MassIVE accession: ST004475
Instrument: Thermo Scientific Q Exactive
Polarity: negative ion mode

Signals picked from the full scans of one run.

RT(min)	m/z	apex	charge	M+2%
9.60	140.963	1.9e5	-	-
9.60	293.997	8.7e4	-	-
9.60	336.887	7.7e4	-	-
9.61	141.070	1.8e5	-	-
9.61	314.905	1.5e5	-	-
9.61	78.981	8.9e4	-	-
9.61	217.016	7.6e4	-	-
9.61	184.002	3.1e4	-	-
9.62	140.977	4.7e4	-	-
9.64	80.963	6.2e4	-	-
9.65	140.963	1.9e5	-	-
9.65	372.040	1.8e5	-	-
9.65	744.084	9.8e4	-	-
9.65	337.040	7.8e4	-	-
9.65	83.001	4.5e4	-	-
9.66	96.939	2.8e5	-	-
9.66	156.999	8.1e4	-	-
9.66	194.937	7.8e4	-	-
9.66	412.882	7.1e4	-	-
9.66	158.925	6.2e4	-	-
9.67	113.025	1.4e5	-	-
9.67	585.047	1.3e5	-	-
9.67	175.025	1.1e5	-	-
9.67	78.936	9.9e4	-	-
9.67	323.029	5.2e4	-	-
9.67	97.974	3.3e4	-	-
9.67	152.986	3.0e4	-	-
9.68	98.974	1.7e5	-	-
9.68	134.865	7.9e4	-	-
9.68	601.009	6.7e4	-	-
9.68	300.001	6.2e4	-	-
9.68	292.020	3.7e4	-	-
9.68	698.986	3.2e4	-	-
9.68	339.200	2.9e4	-	-
9.69	198.918	9.7e4	-	-
9.69	259.022	7.0e4	-	-
9.69	434.864	4.6e4	-	-
9.70	216.928	3.4e5	-	-
9.70	265.042	1.6e5	-	-
9.70	292.924	1.3e5	-	-
9.70	196.976	8.8e4	-	-
9.70	114.020	4.1e4	-	-
9.72	140.963	1.9e5	-	-
9.73	236.903	3.1e4	-	-
9.74	254.913	1.2e5	-	-
9.75	97.000	2.4e5	-	-
9.76	141.071	1.9e5	-	-
9.76	78.981	8.7e4	-	-
9.76	427.025	6.5e4	-	-
9.76	112.012	5.0e4	-	-
9.77	96.939	2.5e5	-	-
9.77	140.964	1.9e5	-	-
9.77	194.030	1.9e5	-	-
9.77	78.937	9.0e4	-	-
9.77	190.936	8.4e4	-	-
9.78	178.884	4.7e4	-	-
9.79	527.970	1.9e5	1	-
9.79	263.475	1.2e5	-	-
9.79	603.966	1.1e5	-	-
9.79	293.486	6.2e4	-	-
9.79	587.979	5.4e4	-	-
9.79	647.930	3.0e4	-	-
9.80	197.895	5.7e4	-	-
9.81	97.001	1.3e5	-	-
9.82	97.000	2.4e5	-	-
9.82	252.491	1.5e5	-	-
9.82	312.464	3.0e4	-	-
9.84	273.002	1.3e5	-	-
9.84	625.948	8.4e4	-	-
9.84	254.959	5.4e4	-	-
9.84	402.011	4.9e4	-	-
9.88	78.981	8.7e4	-	-
9.88	114.020	4.1e4	-	-
9.88	217.108	2.9e4	-	-
9.89	156.999	7.8e4	-	-
9.89	135.051	3.0e4	-	-
9.90	96.939	2.1e5	-	-
9.90	140.963	1.9e5	-	-
9.90	78.936	7.7e4	-	-
9.90	190.935	7.3e4	-	-
9.91	83.001	4.5e4	-	-
9.92	280.910	3.4e4	-	-
9.96	141.071	1.8e5	-	-
9.97	96.960	3.0e5	-	-
9.98	96.939	1.2e5	-	-
9.99	140.963	1.9e5	-	-
10.01	96.960	2.7e5	-	-
10.02	164.021	1.1e5	-	-
10.03	140.964	1.9e5	-	-
10.05	97.001	1.5e5	-	-
10.05	191.105	4.7e4	-	-
10.07	159.965	2.2e5	-	-
10.09	141.070	1.9e5	-	-
10.11	140.964	1.6e5	-	-
10.11	442.017	3.9e4	-	-
10.11	163.025	2.9e4	-	-
10.12	156.999	8.4e4	-	-
10.12	78.937	4.6e4	-	-
10.12	190.936	4.3e4	-	-
10.13	96.960	3.0e5	-	-
10.13	241.961	3.7e4	-	-
10.13	217.108	3.3e4	-	-
10.13	136.863	3.0e4	-	-
10.14	170.047	2.9e4	-	-
10.15	97.000	1.5e5	-	-
10.16	259.022	4.0e4	-	-
10.17	378.013	4.6e4	-	-
10.17	136.863	3.3e4	-	-
10.18	362.039	5.4e4	-	-
10.18	425.146	4.7e4	-	-
10.18	399.994	3.8e4	-	-
10.19	96.960	2.7e5	-	-
10.20	122.985	1.7e5	-	-
10.20	244.084	6.2e4	-	-
10.20	95.976	2.9e4	-	-
10.21	141.071	2.0e5	-	-
10.21	402.995	8.9e4	-	-
10.22	324.083	7.0e4	-	-
10.23	156.998	8.2e4	-	-
10.24	240.977	3.4e4	-	-
10.25	140.964	2.0e5	-	-
10.25	138.971	3.9e4	-	-
10.26	96.939	1.3e5	-	-
10.26	78.936	5.2e4	-	-
10.26	241.958	5.0e4	-	-
10.26	190.934	4.5e4	-	-
10.26	136.863	4.0e4	-	-
10.26	167.973	3.9e4	-	-
10.26	154.940	3.0e4	-	-
10.27	482.961	2.4e5	-	-
10.27	140.963	1.6e5	-	-
10.28	97.000	1.2e5	-	-
10.30	241.960	4.1e4	-	-
10.30	190.936	3.7e4	-	-
10.30	83.050	2.9e4	-	-
10.31	156.998	7.9e4	-	-
10.31	148.906	6.3e4	-	-
10.34	242.202	3.9e4	-	-
10.34	191.105	3.5e4	-	-
10.34	168.113	3.2e4	-	-
10.36	217.108	3.2e4	-	-
10.38	78.937	4.5e4	-	-
10.39	140.964	1.7e5	-	-
10.39	83.001	4.0e4	-	-
10.40	173.104	3.2e5	-	-
10.41	141.071	2.0e5	-	-
10.41	121.072	2.9e4	-	-
10.41	155.063	2.9e4	-	-
10.43	179.038	2.1e5	-	-
10.44	83.001	4.1e4	-	-
10.45	140.963	1.9e5	-	-
10.45	141.072	5.8e4	-	-
10.49	179.038	2.0e5	-	-
10.52	156.998	8.3e4	-	-
10.53	97.000	8.2e4	-	-
10.54	132.868	1.6e5	-	-
10.54	669.059	1.3e5	-	-
10.54	134.865	9.4e4	-	-
10.55	333.029	2.3e5	2	-
10.55	612.148	2.0e5	1	11
10.55	105.955	4.4e4	-	-
10.56	667.064	2.8e5	-	-
10.56	96.939	8.5e4	-	-
10.56	156.999	7.9e4	-	-
10.56	136.863	4.5e4	-	-
10.56	78.936	3.3e4	-	-
10.56	217.108	3.2e4	-	-
10.56	83.050	2.9e4	-	-
10.58	140.963	1.5e5	-	-
10.58	334.026	1.2e5	2	-
10.58	633.126	7.4e4	1	-
10.58	306.067	4.4e4	-	-
10.58	670.063	3.4e4	-	-
10.59	141.070	1.9e5	-	-
10.59	613.139	7.3e4	-	-
10.59	668.068	6.3e4	-	-
10.60	83.001	3.5e4	-	-
10.60	306.040	3.2e4	-	-
10.64	179.038	2.0e5	-	-
10.67	141.070	2.0e5	-	-
10.69	97.000	7.1e4	-	-
10.70	156.999	8.5e4	-	-
10.71	96.939	7.2e4	-	-
10.71	83.001	4.3e4	-	-
10.73	140.963	1.9e5	-	-
10.77	423.030	8.4e4	-	-
10.78	481.977	3.6e4	-	-
10.79	217.108	2.9e4	-	-
10.80	179.038	2.1e5	-	-
10.80	105.955	3.6e4	-	-
10.89	140.964	1.8e5	-	-
10.90	141.071	1.9e5	-	-
10.93	105.955	3.6e4	-	-
10.94	156.999	8.6e4	-	-
10.99	141.071	1.9e5	-	-
11.03	179.038	2.2e5	-	-
11.03	97.000	5.8e4	-	-
11.03	136.863	3.0e4	-	-
11.05	140.964	1.9e5	-	-
11.06	96.939	5.9e4	-	-
11.06	83.001	4.4e4	-	-
11.06	217.108	3.0e4	-	-
11.07	179.038	2.1e5	-	-
11.08	156.998	7.7e4	-	-
11.10	535.084	8.6e4	2	-
11.11	141.071	1.9e5	-	-
11.11	97.000	5.4e4	-	-
11.11	83.049	4.3e4	-	-
11.11	155.064	2.9e4	-	-
11.15	156.999	8.0e4	-	-
11.16	179.038	2.2e5	-	-
11.20	140.963	1.9e5	-	-
11.20	96.939	5.4e4	-	-
11.20	154.940	2.9e4	-	-
11.22	156.998	7.8e4	-	-
11.22	83.050	3.8e4	-	-
11.23	141.071	1.8e5	-	-
11.23	97.000	5.0e4	-	-
11.23	105.955	3.1e4	-	-
11.25	156.999	8.6e4	-	-
11.26	146.102	1.2e5	-	-
11.26	227.101	8.4e4	-	-
11.29	217.108	3.3e4	-	-
11.35	136.863	3.0e4	-	-
11.43	83.049	4.3e4	-	-
11.45	141.071	1.7e5	-	-
11.45	105.955	3.6e4	-	-
11.46	156.998	9.0e4	-	-
11.46	217.108	3.0e4	-	-
11.48	98.974	3.1e4	-	-
11.51	141.070	1.8e5	-	-
11.53	156.998	8.3e4	-	-
11.55	141.071	1.7e5	-	-
11.58	136.863	2.8e4	-	-
11.59	140.964	1.7e5	-	-
11.63	83.001	3.9e4	-	-
11.63	96.939	3.9e4	-	-
11.63	105.955	3.7e4	-	-
11.66	141.070	1.8e5	-	-
11.66	97.000	4.1e4	-	-
11.67	105.955	3.5e4	-	-
11.69	140.963	1.5e5	-	-
11.69	181.947	3.0e4	-	-
11.72	156.999	8.2e4	-	-
11.86	136.863	3.4e4	-	-
11.88	105.955	3.2e4	-	-
11.91	140.964	1.4e5	-	-
11.95	156.999	9.2e4	-	-
11.96	141.070	1.8e5	-	-
11.96	105.955	3.2e4	-	-
12.03	179.038	2.1e5	-	-
12.03	115.004	3.5e4	-	-
12.03	217.108	2.9e4	-	-
12.07	141.071	1.8e5	-	-
12.08	143.991	8.2e4	-	-
12.11	179.038	2.0e5	-	-
12.11	140.964	1.6e5	-	-
12.24	156.998	8.4e4	-	-
12.26	83.049	3.7e4	-	-
12.27	105.955	3.5e4	-	-
12.30	83.049	4.4e4	-	-
12.33	181.009	7.4e4	-	-
12.36	141.071	1.9e5	-	-
12.36	105.955	3.9e4	-	-
12.38	180.924	5.1e4	-	-
12.41	156.998	8.4e4	-	-
12.44	115.004	4.8e4	-	-
12.45	83.050	3.4e4	-	-
12.46	140.963	2.0e5	-	-
12.46	83.001	4.4e4	-	-
12.47	364.961	3.0e4	-	-
12.48	217.108	3.6e4	-	-
12.49	156.999	8.1e4	-	-
12.52	105.955	3.7e4	-	-
12.52	83.050	3.3e4	-	-
12.52	97.001	3.1e4	-	-
12.53	305.023	2.9e4	-	-
12.55	140.963	2.0e5	-	-
12.55	83.001	4.4e4	-	-
12.58	141.071	2.1e5	1	-
12.58	83.049	4.4e4	-	-
12.58	105.955	4.3e4	-	-
12.58	97.000	4.2e4	-	-
12.58	121.072	2.9e4	-	-
12.60	155.063	2.9e4	-	-
12.63	105.955	3.7e4	-	-
12.64	140.964	2.1e5	-	-
12.64	134.866	5.9e4	-	-
12.66	140.963	2.0e5	-	-
12.69	136.863	3.8e4	-	-
12.69	105.955	3.8e4	-	-
12.70	141.071	2.1e5	-	-
12.71	299.006	4.5e4	-	-
12.72	140.963	2.0e5	-	-
12.73	256.996	3.0e4	-	-
12.74	141.070	2.0e5	-	-
12.75	174.992	1.9e5	-	-
12.75	204.971	7.3e4	-	-
12.76	246.981	6.6e4	-	-
12.77	282.958	8.7e4	-	-
12.77	132.982	3.7e4	-	-
12.80	105.955	4.0e4	-	-
12.83	140.964	1.9e5	-	-
12.86	115.004	7.0e4	-	-
12.86	177.040	5.2e4	-	-
12.88	143.916	1.4e5	-	-
12.89	103.004	3.3e5	1	-
12.90	189.040	4.7e4	-	-
12.91	141.071	1.4e5	-	-
12.91	203.056	4.6e4	-	-
12.91	98.972	4.3e4	-	-
12.91	97.001	4.1e4	-	-
12.92	255.197	3.2e4	-	-
12.92	172.098	2.9e4	-	-
12.93	175.025	4.6e4	-	-
12.95	171.911	3.7e4	-	-
12.96	205.035	2.9e4	-	-
12.96	120.987	2.9e4	-	-
12.98	158.939	2.4e5	-	-
12.98	134.895	1.8e5	-	-
12.98	117.929	9.5e4	-	-
12.98	136.892	5.7e4	-	-
12.98	196.976	4.1e4	-	-
12.99	99.926	1.8e5	-	-
12.99	159.939	5.2e4	-	-
12.99	114.934	4.8e4	-	-
12.99	115.921	4.6e4	-	-
13.00	236.953	5.8e4	-	-
13.00	192.911	4.2e4	-	-
13.01	195.906	1.3e5	-	-
13.01	140.964	1.0e5	-	-
13.01	96.940	4.4e4	-	-
13.01	193.026	4.3e4	-	-
13.01	173.009	3.1e4	-	-
13.02	192.023	1.8e5	1	-
13.02	97.000	7.6e4	-	-
13.02	155.063	3.8e4	-	-
13.03	111.009	2.3e5	-	-
13.05	159.965	5.0e4	-	-
13.06	196.895	4.0e4	-	-
13.07	96.939	7.5e4	-	-
13.07	194.030	4.9e4	-	-
13.08	156.999	1.1e5	-	-
13.08	336.887	3.3e4	-	-
13.09	294.993	9.2e4	-	-
13.11	216.928	1.0e5	-	-
13.11	171.139	1.0e5	-	-
13.12	105.955	3.0e4	-	-
13.14	194.946	1.2e5	-	-
13.15	176.936	6.5e4	-	-
13.18	140.964	1.2e5	-	-
13.18	97.001	6.1e4	-	-
13.18	98.974	5.0e4	-	-
13.21	198.918	3.4e4	-	-
13.23	143.108	1.4e5	-	-
13.24	96.939	5.8e4	-	-
13.24	154.941	3.0e4	-	-
13.26	141.070	1.4e5	-	-
13.26	155.063	3.7e4	-	-
13.27	156.999	1.1e5	-	-
13.29	165.041	3.6e4	-	-
13.30	140.963	1.6e5	-	-
13.30	154.940	3.9e4	-	-
13.34	179.038	2.4e5	-	-
13.40	97.001	5.1e4	-	-
13.40	83.049	3.4e4	-	-
13.40	155.064	3.3e4	-	-
13.42	156.999	1.1e5	-	-
13.43	140.963	1.5e5	-	-
13.49	141.071	1.5e5	-	-
13.51	140.964	1.5e5	-	-
13.51	156.999	1.2e5	-	-
13.55	141.070	1.5e5	-	-
13.55	97.000	4.8e4	-	-
13.55	155.063	4.0e4	-	-
13.58	140.963	1.5e5	-	-
13.69	97.001	3.9e4	-	-
13.69	155.064	3.1e4	-	-
13.70	96.939	4.3e4	-	-
13.71	140.964	1.5e5	-	-
13.79	140.963	1.5e5	-	-
13.88	129.092	7.5e4	-	-
13.90	98.974	3.0e4	-	-
13.92	156.998	1.2e5	-	-
13.93	140.964	1.5e5	-	-
13.94	117.056	2.9e5	-	-
13.94	116.035	2.8e5	-	-
13.94	141.071	2.0e5	-	-
13.94	130.051	1.5e5	-	-
13.94	92.034	1.2e5	-	-
13.94	144.067	1.2e5	-	-
13.94	124.052	1.0e5	-	-
13.94	158.082	9.9e4	-	-
13.94	118.051	8.2e4	-	-
13.94	90.028	8.0e4	-	-
13.94	153.017	5.9e4	-	-
13.94	172.098	5.5e4	-	-
13.94	127.015	5.3e4	-	-
13.94	116.973	4.8e4	-	-
13.94	139.020	4.5e4	-	-
